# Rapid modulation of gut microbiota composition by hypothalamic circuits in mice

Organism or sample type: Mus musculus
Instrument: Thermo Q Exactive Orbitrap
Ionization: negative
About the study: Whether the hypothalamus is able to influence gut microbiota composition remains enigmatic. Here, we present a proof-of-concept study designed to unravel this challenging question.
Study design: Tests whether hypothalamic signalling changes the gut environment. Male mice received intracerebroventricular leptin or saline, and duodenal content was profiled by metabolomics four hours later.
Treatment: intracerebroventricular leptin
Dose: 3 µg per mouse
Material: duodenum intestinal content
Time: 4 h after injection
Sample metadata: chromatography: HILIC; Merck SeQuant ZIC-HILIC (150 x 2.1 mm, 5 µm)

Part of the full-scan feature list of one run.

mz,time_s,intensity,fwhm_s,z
338.149,576,4.0e5,16,-
132.956,576,2.9e5,16,-
248.922,576,2.8e5,23,-
135.972,576,2.8e5,61,-
172.959,576,2.7e5,32,-
235.954,576,2.3e5,13,-
498.290,576,1.9e5,23,1
414.236,576,1.8e5,16,-
209.935,576,1.7e5,16,-
170.872,576,1.7e5,13,-
348.124,576,1.6e5,13,-
130.931,576,1.6e5,74,-
459.246,576,1.4e5,26,-
355.199,576,1.3e5,39,-
393.191,576,1.2e5,16,-
340.146,576,1.2e5,52,-
494.237,576,1.1e5,16,-
142.983,576,1.1e5,39,-
84.991,576,1.0e5,49,-
157.977,576,9.4e4,23,-
303.175,576,9.3e4,51,-
450.212,576,8.7e4,16,-
336.157,576,8.0e4,20,-
137.026,576,7.6e4,74,-
261.025,576,7.4e4,52,-
118.905,576,7.2e4,36,-
222.903,576,7.1e4,23,-
290.088,576,6.8e4,52,-
159.067,576,6.7e4,87,-
328.188,576,6.1e4,20,-
94.012,576,5.4e4,85,-
189.078,576,3.9e4,16,-
403.220,579,5.9e5,13,-
316.151,579,4.2e5,16,-
439.196,579,4.2e5,13,-
324.133,579,3.7e5,29,-
210.984,579,2.5e5,132,-
344.183,579,2.4e5,13,-
82.955,579,2.3e5,49,-
368.160,579,1.7e5,23,-
227.104,579,1.4e5,13,-
144.993,579,1.4e5,39,-
226.013,579,1.2e5,23,-
429.236,579,1.0e5,23,-
162.983,579,1.0e5,42,-
445.230,579,1.0e5,29,-
84.952,579,9.9e4,36,-
351.153,579,7.7e4,26,-
84.010,579,7.3e4,77,-
177.035,579,7.3e4,67,-
150.024,582,6.8e5,13,-
294.123,582,2.9e5,16,-
80.966,582,2.3e5,23,-
255.093,582,2.1e5,13,-
357.215,582,1.8e5,20,-
280.115,582,1.6e5,20,-
91.016,582,6.1e4,13,-
63.993,582,6.0e4,84,-
156.006,582,4.5e4,26,-
512.268,586,3.9e5,36,-
275.054,586,3.5e5,65,-
545.293,586,3.3e5,16,-
287.080,586,2.6e5,10,-
166.995,586,1.9e5,83,-
66.010,586,1.5e5,132,-
488.272,586,1.4e5,29,-
185.867,586,1.2e5,10,-
277.119,586,1.2e5,23,-
435.192,586,1.0e5,20,-
463.187,586,8.5e4,13,-
146.940,586,7.8e4,42,-
364.152,586,5.9e4,13,-
117.057,586,5.5e4,80,-
92.035,586,5.0e4,36,-
194.104,586,4.5e4,45,-
219.081,589,6.2e5,23,-
212.024,589,4.6e5,13,-
292.130,589,3.7e5,13,-
341.183,589,2.4e5,16,-
304.130,589,1.3e5,13,-
474.257,589,1.1e5,19,-
229.006,589,8.3e4,29,-
121.006,589,5.9e4,58,-
486.236,589,5.3e4,26,-
98.950,589,4.3e4,26,-
87.009,592,6.6e5,77,-
149.047,592,6.5e5,80,-
131.036,592,6.3e5,19,-
68.996,592,5.0e5,51,-
330.167,592,4.7e5,36,-
332.183,592,3.4e5,29,-
387.189,592,3.0e5,16,-
313.053,592,2.6e5,16,-
188.113,592,1.9e5,10,-
85.030,592,1.7e5,22,-
206.050,592,1.5e5,16,-
125.026,592,1.0e5,16,-
244.985,592,6.5e4,29,-
329.183,595,6.9e5,16,1
302.172,595,5.0e5,45,-
529.262,595,4.6e5,10,-
401.204,595,3.3e5,13,-
370.157,595,2.2e5,10,-
557.134,595,2.0e5,16,-
238.021,595,1.5e5,29,-
417.236,595,1.4e5,13,-
391.166,595,1.4e5,19,-
276.055,595,1.1e5,19,-
237.025,595,9.2e4,13,-
486.256,595,8.1e4,61,-
115.041,595,6.1e4,42,-
529.299,595,6.1e4,16,-
132.031,595,4.1e4,35,-
316.151,599,4.7e5,16,-
365.160,599,3.4e5,13,1
386.204,599,2.9e5,13,-
91.027,599,2.9e5,13,-
430.231,599,2.8e5,13,-
531.277,599,2.1e5,9,-
359.194,599,2.0e5,51,-
358.118,599,1.3e5,16,-
404.150,602,4.2e5,16,-
179.068,602,1.5e5,16,-
314.099,602,1.3e5,9,-
96.010,602,9.8e4,74,-
202.953,602,6.0e4,16,-
199.020,602,5.4e4,41,-
62.985,602,4.1e4,19,-
249.091,605,2.0e5,29,-
409.186,605,1.9e5,19,-
182.047,605,1.3e5,13,-
279.233,605,1.2e5,57,-
460.241,605,8.3e4,29,-
173.083,605,5.8e4,38,-
340.146,605,4.0e4,16,-
353.141,608,2.5e5,16,-
296.982,608,2.3e5,22,-
390.870,608,2.1e5,35,1
360.178,608,2.1e5,25,-
197.023,608,2.0e5,35,-
389.204,608,1.9e5,32,-
395.170,608,1.8e5,25,-
83.026,608,1.5e5,44,-
425.181,608,1.5e5,22,-
133.021,608,1.2e5,16,-
103.005,608,1.2e5,77,-
300.156,608,1.2e5,16,-
91.013,608,1.1e5,41,-
133.010,608,9.2e4,51,-
431.215,608,8.9e4,22,-
114.021,608,8.5e4,38,-
397.168,608,5.8e4,16,-
270.146,608,5.8e4,13,-
141.987,608,5.8e4,42,-
467.302,608,5.2e4,38,-
106.024,608,5.1e4,47,-
219.969,608,4.7e4,38,-
84.977,608,4.5e4,41,-
209.990,608,4.3e4,29,-
229.937,611,5.8e5,61,-
318.167,611,5.2e5,29,1
201.803,611,4.4e5,16,-
221.903,611,3.5e5,32,-
114.057,611,3.0e5,13,-
354.144,611,2.8e5,16,-
193.816,611,2.5e5,13,-
400.220,611,1.8e5,19,-
223.901,611,1.4e5,32,-
273.020,611,1.3e5,25,-
236.078,611,1.3e5,16,-
157.932,611,1.3e5,48,-
102.958,611,1.1e5,38,-
439.197,611,1.0e5,29,-
310.932,611,9.9e4,16,-
142.945,611,8.1e4,32,-
408.881,611,7.6e4,29,-
88.005,611,7.6e4,151,-
129.938,611,7.3e4,74,-
472.241,611,6.9e4,45,-
134.001,611,6.9e4,90,-
177.914,611,6.1e4,25,-
185.948,611,6.0e4,54,-
312.929,611,5.7e4,16,-
427.178,611,5.6e4,19,-
192.930,611,5.4e4,51,-
356.105,611,5.2e4,13,-
109.042,611,4.7e4,16,-
305.013,611,4.5e4,13,-
69.009,611,4.2e4,44,-
305.045,611,3.4e4,19,-
120.014,614,5.7e5,44,-
405.145,614,5.7e5,10,-
249.942,614,3.6e5,35,-
233.930,614,3.6e5,54,-
267.952,614,2.9e5,58,-
186.935,614,2.4e5,61,-
345.178,614,2.4e5,19,-
184.993,614,2.3e5,16,-
203.937,614,2.3e5,38,-
280.107,614,1.9e5,13,-
